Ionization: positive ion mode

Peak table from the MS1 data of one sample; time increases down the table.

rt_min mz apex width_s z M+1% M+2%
13.95 540.431 4.1e0 5 - - -
13.96 314.910 3.0e0 6 - - -
13.97 137.969 1.1e1 8 - - -
13.97 163.991 9.1e0 7 - - -
13.98 117.964 1.2e1 3 - - -
13.99 115.968 3.3e1 6 - - -
13.99 286.903 1.3e1 9 - - -
13.99 494.808 4.1e0 5 - - -
13.99 284.913 1.9e1 3 - - -
14.00 165.995 1.7e1 5 - - -
14.01 182.189 7.0e0 3 - - -
14.01 109.523 6.1e0 8 - - -
14.01 147.945 6.1e0 2 - - -
14.02 245.881 2.0e1 10 - - -
14.02 195.999 8.7e0 6 - - -
14.03 101.072 1.9e1 5 - - -
14.04 258.917 1.1e1 6 - - -
14.04 444.333 7.1e0 3 - - -
14.04 185.985 6.1e0 5 - - -
14.04 447.112 4.1e0 6 - - -
14.05 145.957 2.6e1 6 - - -
14.05 130.970 4.1e0 3 - - -
14.05 113.968 2.4e1 5 - - -
14.05 140.961 1.2e1 5 - - -
14.05 138.978 1.2e1 5 - - -
14.05 224.993 9.1e0 5 - - -
14.06 156.993 1.0e1 4 - - -
14.07 100.009 1.6e1 6 - - -
14.07 154.967 1.5e1 4 - - -
14.07 101.508 1.4e1 27 - - -
14.07 138.983 1.3e1 7 - - -
14.07 527.422 6.1e0 5 - - -
14.09 140.956 1.1e1 8 - - -
14.09 124.964 6.1e0 4 - - -
14.09 109.519 4.1e0 6 - - -
14.10 141.985 4.3e1 10 - - -
14.10 243.890 4.0e1 4 - - -
14.10 117.962 1.0e1 3 - - -
14.10 795.555 9.1e0 6 - - -
14.10 839.586 7.1e0 7 - - -
14.11 100.013 2.3e1 14 - - -
14.11 142.990 2.1e1 12 - - -
14.11 141.954 2.1e1 5 - - -
14.11 149.022 8.1e0 3 - - -
14.11 597.446 6.1e0 4 - - -
14.12 165.989 2.5e1 16 - - -
14.12 114.017 1.0e1 4 - - -
14.12 592.591 4.1e0 6 - - -
14.14 452.407 9.1e0 8 - - -
14.14 408.362 9.1e0 7 - - -
14.14 663.463 8.1e0 5 - - -
14.15 505.256 3.9e1 19 - - -
14.15 448.256 3.6e1 7 - - -
14.15 125.972 9.7e0 4 - - -
14.16 113.965 2.5e1 5 - - -
14.16 399.318 1.0e1 4 - - -
14.16 393.797 3.0e0 4 - - -
14.16 101.009 1.5e1 6 - - -
14.16 532.395 6.1e0 4 - - -
14.17 241.890 2.8e1 12 - - -
14.17 271.098 2.3e1 17 - - -
14.17 183.964 1.5e1 6 - - -
14.17 280.228 3.0e0 3 - - -
14.18 144.985 1.8e1 7 - - -
14.18 290.615 1.7e1 12 - - -
14.18 540.187 1.4e1 7 - - -
14.19 146.985 9.1e0 5 - - -
14.20 449.259 9.1e0 5 - - -
14.21 186.985 3.2e1 4 - - -
14.21 242.890 6.1e0 6 - - -
14.21 182.190 5.1e0 6 - - -
14.21 448.249 3.6e1 5 - - -
14.21 537.175 1.8e1 3 - - -
14.21 438.390 7.9e0 6 - - -
14.21 149.954 4.1e0 4 - - -
14.22 245.881 2.0e1 3 - - -
14.23 540.199 1.3e1 4 - - -
14.23 102.504 5.1e0 11 - - -
14.23 534.507 5.1e0 4 - - -
14.24 100.010 1.7e1 3 - - -
14.24 269.097 9.1e0 6 - - -
14.24 492.448 6.1e0 4 - - -
14.25 338.349 8.1e0 4 - - -
14.25 109.519 7.1e0 5 - - -
14.25 617.418 3.0e0 5 - - -
14.26 578.203 1.4e1 6 - - -
14.27 137.969 1.0e1 2 - - -
14.27 149.029 5.1e0 4 - - -
14.27 182.190 5.1e0 6 - - -
14.27 186.976 3.2e1 6 - - -
14.27 115.969 2.4e1 3 - - -
14.28 161.971 6.1e0 6 - - -
14.29 245.884 2.3e1 5 - - -
14.29 467.290 1.4e1 5 - - -
14.29 112.082 6.1e0 5 - - -
14.29 102.006 3.0e0 3 - - -
14.30 579.223 6.1e0 4 - - -
14.31 241.886 3.1e1 5 - - -
14.31 639.139 2.0e1 3 - - -
14.31 790.581 8.1e0 4 - - -
14.31 510.429 7.1e0 5 - - -
14.31 112.968 4.7e0 6 - - -
14.32 158.961 1.9e1 4 - - -
14.32 242.882 6.0e0 5 - - -
14.32 115.965 2.1e1 4 - - -
14.32 137.964 1.3e1 4 - - -
14.32 101.013 1.1e1 7 - - -
14.33 100.014 3.1e1 8 - - -
14.33 144.988 1.5e1 4 - - -
14.33 154.967 1.3e1 8 - - -
14.33 552.554 1.2e1 5 - - -
14.33 576.555 7.1e0 4 - - -
14.33 453.770 6.1e0 7 - - -
14.34 101.009 1.2e1 6 - - -
14.34 538.195 8.1e0 6 - - -
14.35 391.313 9.1e0 5 - - -
14.35 225.006 7.8e0 4 - - -
14.35 687.100 6.1e0 6 - - -
14.35 240.885 5.1e0 4 - - -
14.35 464.427 5.1e0 5 - - -
14.36 145.960 2.4e1 9 - - -
14.36 452.397 1.1e1 4 - - -
14.36 606.600 5.1e0 3 - - -
14.37 448.258 3.6e1 10 - - -
14.37 245.882 3.3e1 3 - - -
14.37 641.097 7.1e0 3 - - -
14.38 356.305 4.1e0 3 - - -
14.38 506.461 4.1e0 4 - - -
14.38 101.509 1.2e1 9 - - -
14.39 483.262 1.7e1 5 - - -
14.39 399.323 1.5e1 5 - - -
14.39 443.333 1.3e1 4 - - -
14.39 687.100 6.1e0 6 - - -
14.40 186.979 3.7e1 5 - - -
14.40 270.100 2.9e1 6 - - -
14.40 113.967 2.1e1 12 - - -
14.40 562.527 7.1e0 6 - - -
14.41 505.264 3.1e1 5 - - -
14.41 702.525 9.1e0 4 - - -
14.41 111.979 8.6e0 5 - - -
14.41 609.628 5.7e0 4 - - -
14.42 110.018 3.6e1 27 - - -
14.42 141.986 3.5e1 9 - - -
14.42 578.200 1.4e1 5 - - -
14.42 102.128 1.1e1 7 - - -
14.42 182.194 9.1e0 7 - - -
14.42 313.892 9.1e0 3 - - -
14.43 223.991 3.7e1 7 - - -
14.43 311.259 3.6e1 9 - - -
14.43 302.979 2.1e1 5 - - -
14.43 137.971 9.1e0 7 - - -
14.43 114.012 7.9e0 5 - - -
14.43 290.609 1.4e1 6 - - -
14.43 101.012 8.1e0 5 - - -
14.44 101.069 2.4e1 4 - - -
14.44 270.595 9.1e0 4 - - -
14.44 438.394 5.1e0 5 - - -
14.45 284.910 2.6e1 7 - - -
14.45 449.270 1.7e1 6 - - -
14.45 282.906 8.1e0 4 - - -
14.46 145.957 2.6e1 4 - - -
14.46 140.469 4.1e0 7 - - -
14.47 149.022 8.4e0 5 - - -
14.47 156.991 8.1e0 6 - - -
14.47 125.961 8.1e0 5 - - -
14.47 408.375 7.2e0 5 - - -
14.47 663.439 4.1e0 5 - - -
14.48 505.257 3.0e1 3 - - -
14.48 114.015 1.0e1 5 - - -
14.48 620.613 8.9e0 4 - - -
14.49 466.265 3.0e1 9 - - -
14.49 112.087 5.1e0 5 - - -
14.49 308.892 3.0e0 3 - - -
14.50 101.073 2.4e1 13 - - -
14.50 158.962 2.2e1 4 - - -
14.50 100.962 9.1e0 4 - - -
14.50 641.121 8.4e0 3 - - -
14.50 314.903 4.1e0 6 - - -
14.51 149.030 1.0e1 8 - - -
14.52 270.091 2.6e1 5 - - -
14.53 311.264 4.1e1 5 - - -
14.53 286.907 1.8e1 4 - - -
14.53 538.542 9.1e0 6 - - -
14.54 541.206 3.3e1 9 - - -
14.54 183.965 9.1e0 5 - - -
14.54 291.880 6.1e0 5 - - -
14.54 369.174 5.1e0 4 - - -
14.54 658.613 7.1e0 4 - - -
14.54 391.814 6.1e0 15 - - -
14.56 100.013 2.1e1 10 - - -
14.56 114.014 1.1e1 4 - - -
14.57 158.967 2.4e1 3 - - -
14.57 145.956 2.4e1 12 - - -
14.57 165.989 1.7e1 3 - - -
14.57 113.521 7.0e0 4 - - -
14.57 160.982 4.1e0 5 - - -
14.58 480.458 1.1e1 8 - - -
14.58 584.461 8.1e0 6 - - -
14.58 378.345 6.1e0 4 - - -
14.59 100.957 8.5e0 2 - - -
